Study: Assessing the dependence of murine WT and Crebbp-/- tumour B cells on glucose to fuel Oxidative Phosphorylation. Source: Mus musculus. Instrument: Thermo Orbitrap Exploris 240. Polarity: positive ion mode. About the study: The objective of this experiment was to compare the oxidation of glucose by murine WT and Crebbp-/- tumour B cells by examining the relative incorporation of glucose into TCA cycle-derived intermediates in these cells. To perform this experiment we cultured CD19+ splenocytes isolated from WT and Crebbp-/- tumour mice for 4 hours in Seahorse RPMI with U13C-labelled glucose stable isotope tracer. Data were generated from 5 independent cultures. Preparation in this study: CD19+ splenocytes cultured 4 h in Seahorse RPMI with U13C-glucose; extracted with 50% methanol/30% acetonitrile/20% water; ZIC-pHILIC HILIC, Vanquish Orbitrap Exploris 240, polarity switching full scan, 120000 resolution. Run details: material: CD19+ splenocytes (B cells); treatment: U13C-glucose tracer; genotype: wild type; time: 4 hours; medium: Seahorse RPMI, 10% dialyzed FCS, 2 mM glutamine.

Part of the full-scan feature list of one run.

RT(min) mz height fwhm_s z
19.26 230.118 8.0e4 19 -
19.26 285.185 7.8e4 19 -
19.26 308.197 6.7e4 20 -
19.26 216.196 6.6e4 14 -
19.26 399.108 6.5e4 18 -
19.26 376.212 4.9e4 8 -
19.26 527.435 4.7e4 10 -
19.28 178.159 3.6e5 17 1
19.28 406.203 2.8e5 19 -
19.28 611.185 2.2e5 26 -
19.28 332.149 2.2e5 17 -
19.28 220.170 2.1e5 15 -
19.28 103.087 1.8e5 9 -
19.28 331.202 1.6e5 21 -
19.28 226.159 1.5e5 16 -
19.28 165.147 1.5e5 16 -
19.28 681.484 1.1e5 10 -
19.28 198.128 1.1e5 15 -
19.28 280.170 1.1e5 13 -
19.28 283.227 1.0e5 21 -
19.28 227.212 9.1e4 18 -
19.28 290.269 8.1e4 13 -
19.28 253.216 7.8e4 20 -
19.28 237.185 7.7e4 20 -
19.28 372.319 7.2e4 18 -
19.28 294.134 6.9e4 19 -
19.28 354.206 6.9e4 17 -
19.28 428.205 6.8e4 18 -
19.28 249.185 6.6e4 19 -
19.28 490.426 6.6e4 14 -
19.28 556.442 6.0e4 13 -
19.28 155.107 5.8e4 22 -
19.28 244.133 5.3e4 17 -
19.28 351.207 4.8e4 17 -
19.28 314.305 4.8e4 18 -
19.28 271.206 4.6e4 10 -
19.28 232.170 4.6e4 10 -
19.28 344.157 4.5e4 19 -
19.29 686.201 1.8e5 17 1
19.29 210.185 1.2e5 13 -
